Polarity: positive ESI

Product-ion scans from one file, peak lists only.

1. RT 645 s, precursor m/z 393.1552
97.000 19
103.077 20
105.877 26
111.908 19
173.041 21
212.095 999
224.239 40
266.759 21
329.098 22
385.012 24

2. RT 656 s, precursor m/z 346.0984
157.035 177
159.050 390
175.045 158
185.030 764
203.040 999
224.238 171
226.056 359
245.051 589
252.931 334
305.072 174

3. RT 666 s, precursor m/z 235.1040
100.025 100
112.025 448
118.086 205
128.953 262
130.035 555
144.993 383
153.051 245
171.062 999
189.072 428
194.077 399

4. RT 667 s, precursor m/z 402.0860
170.027 710
193.043 363
194.027 999
206.028 492
210.022 706
211.006 450
212.038 420
220.104 634
228.033 539
240.033 472

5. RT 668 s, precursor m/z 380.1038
172.046 999
184.046 408
185.029 166
190.056 416
201.024 174
202.056 86
213.072 88
231.035 150
286.008 155
357.044 147

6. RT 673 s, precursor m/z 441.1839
60.082 169
95.969 20
127.033 297
186.106 999
187.110 23
212.095 302
230.096 998
318.136 20
320.327 22
418.785 23

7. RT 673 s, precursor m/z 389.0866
89.060 495
98.976 210
174.991 224
193.002 999
201.007 252
205.002 218
216.018 457
224.242 379
224.255 215
295.034 545

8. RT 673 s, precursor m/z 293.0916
128.954 176
226.086 80
247.044 150
253.013 79
264.058 87
265.055 185
270.076 999
271.077 145
288.086 588
293.092 175

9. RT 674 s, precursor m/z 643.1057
301.025 461
305.020 884
313.026 999
317.021 518
331.036 963
335.031 908
407.053 888
419.052 967
425.061 444
437.063 444

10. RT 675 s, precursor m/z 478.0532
149.014 159
191.049 346
273.024 146
285.030 67
289.019 999
303.041 132
305.014 250
331.036 308
348.092 129
349.046 291

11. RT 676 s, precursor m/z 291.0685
217.928 137
223.977 112
241.987 156
245.047 779
246.048 161
250.988 123
263.057 999
264.059 176
268.063 243
286.073 154

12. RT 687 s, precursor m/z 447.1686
144.993 296
146.989 80
234.077 999
235.080 367
236.073 314
284.072 110
297.104 364
298.087 486
301.099 295
315.115 122

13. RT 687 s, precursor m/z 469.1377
216.152 266
300.053 120
330.077 112
341.079 235
355.095 999
356.096 164
359.090 152
373.105 436
452.111 356
469.138 438

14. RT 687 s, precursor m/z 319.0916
235.050 263
246.058 439
253.065 275
255.063 706
262.070 484
263.070 203
264.068 540
271.076 290
311.080 299
319.092 999

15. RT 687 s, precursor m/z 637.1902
215.084 344
323.081 362
337.097 366
359.066 243
377.077 191
395.087 639
414.071 268
432.082 999
433.085 215
487.125 186

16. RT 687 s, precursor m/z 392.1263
141.113 414
149.023 326
212.095 139
220.024 631
255.062 103
262.072 101
319.092 999
320.091 286
326.099 347
327.099 96

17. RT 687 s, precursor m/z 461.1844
160.967 167
224.263 205
235.775 81
250.051 790
297.104 630
298.088 999
312.109 80
315.114 574
429.919 91
449.654 81

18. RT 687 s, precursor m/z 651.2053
220.074 148
337.097 684
359.066 285
377.077 180
395.087 846
396.089 141
434.099 135
469.114 405
487.125 999
488.127 182

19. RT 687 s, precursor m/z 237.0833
88.040 144
127.035 158
129.051 502
147.061 196
173.041 999
191.051 360
195.023 247
196.057 619
196.961 288
214.971 734

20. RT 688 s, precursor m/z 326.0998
236.058 193
245.064 129
247.065 200
253.065 300
256.070 110
262.070 999
263.069 231
271.076 393
285.027 108
326.100 685

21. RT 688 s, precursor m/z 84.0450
55.055 61
56.050 300
84.045 999

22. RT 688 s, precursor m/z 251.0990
149.014 120
165.009 185
178.041 95
187.056 217
193.065 48
205.067 67
208.088 63
210.072 91
223.977 503
241.987 999

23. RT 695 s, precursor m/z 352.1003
76.894 268
78.906 240
81.071 272
152.871 257
194.212 302
212.095 999
224.253 459
254.010 245
332.314 249
347.910 243

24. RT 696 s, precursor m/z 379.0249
198.974 791
198.985 999
213.001 480
222.985 510
237.001 892
255.012 673
261.001 466
279.012 399
283.006 495
301.016 442

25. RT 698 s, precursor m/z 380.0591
198.986 999
213.001 482
222.985 616
237.001 933
255.011 641
261.001 562
279.012 461
283.007 476
291.049 473
336.107 846

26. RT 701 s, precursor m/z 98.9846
54.035 15
55.055 299
56.966 18
57.045 165
71.061 54
72.045 47
81.045 191
82.029 63
83.086 999
98.985 151

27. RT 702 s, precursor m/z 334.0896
81.070 109
96.984 99
140.077 95
154.113 102
219.104 205
219.116 999
244.203 119
261.055 429
270.060 180
285.050 121

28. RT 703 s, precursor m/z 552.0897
224.271 307
255.020 336
265.005 199
267.019 510
285.031 279
297.030 246
321.030 781
327.041 999
339.041 301
345.051 296

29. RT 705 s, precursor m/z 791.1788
285.030 94
327.041 999
328.043 180
339.041 203
345.052 405
346.053 80
357.051 97
368.068 171
387.061 144
405.073 93

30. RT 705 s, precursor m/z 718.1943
214.025 102
235.030 506
241.030 133
244.036 556
250.035 389
265.040 999
274.046 160
286.045 588
295.051 796
316.057 291

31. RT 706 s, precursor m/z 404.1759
53.066 24
62.061 999
153.000 22
217.076 23
224.258 28
224.272 57
263.991 24
267.033 31
300.873 25

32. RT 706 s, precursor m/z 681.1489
237.001 213
252.033 130
255.011 140
270.031 149
288.041 196
297.022 143
312.041 999
313.043 170
324.041 326
339.033 177

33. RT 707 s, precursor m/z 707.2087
185.029 39
245.051 999
246.052 77
257.051 60
263.061 67
275.061 129
286.077 36
305.072 85
335.083 68
365.091 269

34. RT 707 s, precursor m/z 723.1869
214.877 237
243.017 129
261.028 999
279.039 216
291.039 144
302.054 137
321.049 564
351.060 136
381.070 420
399.081 158

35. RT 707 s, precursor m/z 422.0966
158.997 199
170.996 300
182.996 97
201.007 328
217.212 116
217.225 544
219.017 254
243.017 392
261.028 999
279.038 238

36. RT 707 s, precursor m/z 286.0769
119.019 232
143.019 999
145.035 385
161.029 408
167.019 435
184.046 250
185.030 907
197.030 257
208.045 286
245.051 327

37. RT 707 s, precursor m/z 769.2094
136.062 53
224.269 52
224.281 59
245.051 999
246.052 45
263.060 39
275.061 127
305.072 78
335.083 44
365.092 352

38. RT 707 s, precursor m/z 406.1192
143.019 147
155.019 64
185.029 190
195.186 154
227.041 58
245.050 999
246.053 63
280.239 122
286.077 64
389.315 143

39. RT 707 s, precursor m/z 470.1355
143.019 60
158.030 160
176.041 66
185.030 68
188.040 369
227.040 68
245.051 999
246.053 91
263.061 81
275.061 82

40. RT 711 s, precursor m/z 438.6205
89.060 201
133.086 99
143.019 308
173.029 999
182.035 188
194.035 240
203.040 634
219.930 336
224.044 338
245.051 112

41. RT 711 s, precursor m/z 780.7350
173.029 321
203.040 999
204.039 119
212.046 94
224.045 509
225.044 41
239.050 51
254.055 166
284.066 333
365.092 106

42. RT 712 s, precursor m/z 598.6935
84.045 306
124.889 192
145.813 188
148.060 999
245.051 432
255.232 249
365.093 939
416.429 204
487.410 201

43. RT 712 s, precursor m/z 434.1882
60.056 738
70.066 210
86.036 244
88.076 53
173.092 54
184.083 999
224.272 90
229.093 275
230.125 55
258.119 504

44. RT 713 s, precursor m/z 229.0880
58.066 30
60.082 433
126.025 80
127.033 999
170.056 22
170.075 28
185.098 200
186.106 480
212.165 35
229.088 22

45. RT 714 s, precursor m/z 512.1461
212.040 127
230.051 999
231.052 87
242.051 279
245.051 994
246.053 87
248.062 181
263.061 93
271.078 88
332.083 99

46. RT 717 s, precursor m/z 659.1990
72.081 399
133.986 236
227.201 377
230.051 999
245.050 996
284.797 272
317.829 254
486.840 261
547.258 263

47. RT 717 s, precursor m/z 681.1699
237.001 213
252.033 130
255.011 140
270.031 149
288.041 196
297.022 143
312.041 999
313.043 170
324.041 326
339.033 177

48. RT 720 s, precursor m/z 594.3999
62.980 801
73.078 775
81.914 878
106.003 795
115.009 728
129.094 816
239.174 795
443.024 999
505.710 963
529.885 850

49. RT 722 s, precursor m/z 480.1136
153.887 54
186.007 108
204.018 999
222.029 573
227.034 132
315.050 479
333.060 444

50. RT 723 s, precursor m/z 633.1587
217.978 188
306.022 38
324.032 30
339.032 24
339.053 106
357.063 999
358.065 216
375.073 261
376.075 31
380.079 73

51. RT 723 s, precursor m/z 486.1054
306.022 53
311.058 109
324.033 59
339.052 357
357.063 999
358.046 61
358.068 121
362.069 60
375.073 260
380.079 75

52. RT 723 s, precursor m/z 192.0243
62.982 101
100.025 90
110.009 334
128.019 999
129.015 86
146.030 133
151.035 322
174.013 92
174.998 83
192.024 144

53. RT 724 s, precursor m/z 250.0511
141.051 139
143.067 163
160.967 229
187.056 999
205.067 305
209.038 232
210.072 406
223.977 514
241.987 944
250.051 185

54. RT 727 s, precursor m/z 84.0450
56.050 268
84.045 999

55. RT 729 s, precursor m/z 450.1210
59.061 916
294.197 240
299.072 999
302.856 356
419.405 232

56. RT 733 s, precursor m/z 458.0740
216.802 141
297.041 143
299.056 88
315.052 279
325.036 241
343.047 999
344.050 148
361.058 989
362.059 113
366.063 109

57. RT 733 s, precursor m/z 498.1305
143.019 47
185.030 44
216.035 949
227.040 101
228.035 213
234.046 134
245.051 999
257.062 109
263.061 107
318.067 42

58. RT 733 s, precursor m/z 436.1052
60.056 999
82.904 608
184.084 611
224.272 582
224.283 943
243.047 747
257.061 659
260.076 525
285.057 903
286.039 675

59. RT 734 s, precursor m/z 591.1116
221.037 158
325.037 86
329.032 117
343.047 999
344.049 148
347.042 167
361.058 958
362.059 173
366.064 115
458.075 169

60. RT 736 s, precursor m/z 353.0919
195.059 135
238.065 999
250.064 93
263.014 72
285.041 94
286.044 72
292.076 223
330.032 84
347.043 90
348.044 91

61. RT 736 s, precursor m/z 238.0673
130.035 241
154.035 317
174.025 158
192.990 684
196.961 316
197.041 142
211.000 186
214.971 999
215.972 216
216.006 324

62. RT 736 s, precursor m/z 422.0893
199.057 914
212.095 323
217.067 187
219.924 999
228.036 172
243.047 773
254.015 174
260.076 775
272.025 559
289.051 947

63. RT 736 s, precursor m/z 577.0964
144.993 282
234.077 915
235.080 109
329.032 699
330.033 111
347.042 999
348.043 179
352.048 136
370.058 138
444.059 363

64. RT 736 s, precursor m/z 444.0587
267.031 122
283.026 53
285.042 199
301.036 132
329.032 714
330.033 70
347.042 999
348.043 132
352.048 118
370.058 103

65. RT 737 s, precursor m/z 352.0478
222.073 229
238.065 499
267.031 468
274.021 225
283.026 238
285.042 729
287.021 228
301.036 659
329.032 624
347.042 999

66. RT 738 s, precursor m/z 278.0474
170.015 118
188.026 123
214.005 86
232.015 999
233.016 156
250.026 830
251.027 176
255.031 386
260.024 81
273.041 182

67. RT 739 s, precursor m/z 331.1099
190.104 87
199.056 167
216.083 999
216.218 131
216.232 209
234.093 357
239.099 278
241.115 78
270.093 77
289.051 78

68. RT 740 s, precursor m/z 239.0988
130.035 544
154.035 999
155.036 549
156.033 339
174.025 385
190.104 309
192.990 284
193.134 327
197.041 352
216.083 429

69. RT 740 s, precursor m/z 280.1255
172.093 205
190.104 215
216.083 999
217.084 101
218.969 73
234.013 257
234.094 420
239.099 313
252.023 231
257.029 87

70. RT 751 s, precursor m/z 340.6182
78.094 248
112.051 542
119.868 241
199.841 234
211.833 231
221.878 999
322.057 324

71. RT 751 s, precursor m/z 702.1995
134.033 182
277.103 184
281.146 435
299.122 127
335.156 390
346.042 176
357.176 295
379.146 999
397.157 815
420.173 254

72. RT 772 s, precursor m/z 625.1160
72.081 956
73.984 507
95.032 517
138.055 604
194.169 566
224.239 837
224.253 999
265.797 530
288.841 594
528.742 539

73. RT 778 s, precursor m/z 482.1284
89.060 164
115.952 31
165.065 128
194.168 32
204.088 322
214.969 31
222.099 999
224.263 58
302.065 31
321.028 31

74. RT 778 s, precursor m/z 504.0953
244.080 501
262.079 42
298.019 51
316.029 291
324.033 98
339.046 48
342.044 999
343.047 114
360.056 312
365.061 244

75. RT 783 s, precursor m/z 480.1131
67.068 83
68.942 84
73.955 89
156.168 95
197.031 110
218.135 879
220.083 999
240.036 97
299.171 90
324.083 94

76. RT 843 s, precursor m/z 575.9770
95.079 53
116.002 68
133.028 999
154.996 57
220.216 438
224.037 63
232.043 52
461.989 60
494.938 59
547.292 80

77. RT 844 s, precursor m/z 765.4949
116.002 28
133.028 662
152.878 25
230.995 377
248.022 999
345.989 100
363.016 385
545.421 24
548.101 31
721.229 75

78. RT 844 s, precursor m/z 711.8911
133.028 726
137.983 361
215.189 471
215.203 389
252.977 366
268.942 640
269.926 999
287.937 241
292.942 496
366.910 404

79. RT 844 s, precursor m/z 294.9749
54.986 77
60.045 144
86.084 88
197.992 98
218.028 999
221.089 92
271.061 86

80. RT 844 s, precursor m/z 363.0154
97.029 60
133.028 44
152.057 999
219.961 20
237.972 95
255.982 19
260.987 20
303.081 23
317.928 17
335.939 14

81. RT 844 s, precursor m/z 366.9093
78.907 69
120.957 110
152.057 165
171.013 81
198.065 88
214.253 67
215.180 617
215.193 999
239.970 371
244.974 97

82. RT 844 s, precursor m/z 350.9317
83.957 751
119.086 829
176.962 791
236.827 847
270.011 999

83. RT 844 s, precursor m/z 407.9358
89.060 195
106.924 135
110.011 144
177.088 142
239.970 152
269.926 999
283.962 154
287.935 174
292.942 269
366.396 130

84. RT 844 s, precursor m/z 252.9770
104.108 302
120.957 601
137.983 139
216.043 166
216.056 999
223.977 114
235.181 288
241.988 226
242.992 74

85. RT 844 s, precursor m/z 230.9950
75.022 63
83.872 65
84.894 74
107.117 62
158.028 75
164.895 67
169.122 71
188.913 60
217.102 999

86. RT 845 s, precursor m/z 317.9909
90.956 60
173.991 122
178.997 417
179.981 999
185.971 73
197.008 83
197.992 486
202.997 342
224.263 153
295.097 80

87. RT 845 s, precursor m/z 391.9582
71.086 111
141.114 205
149.023 999
154.997 98
173.008 63
173.992 188
252.966 63
253.948 455
271.959 67
366.801 64
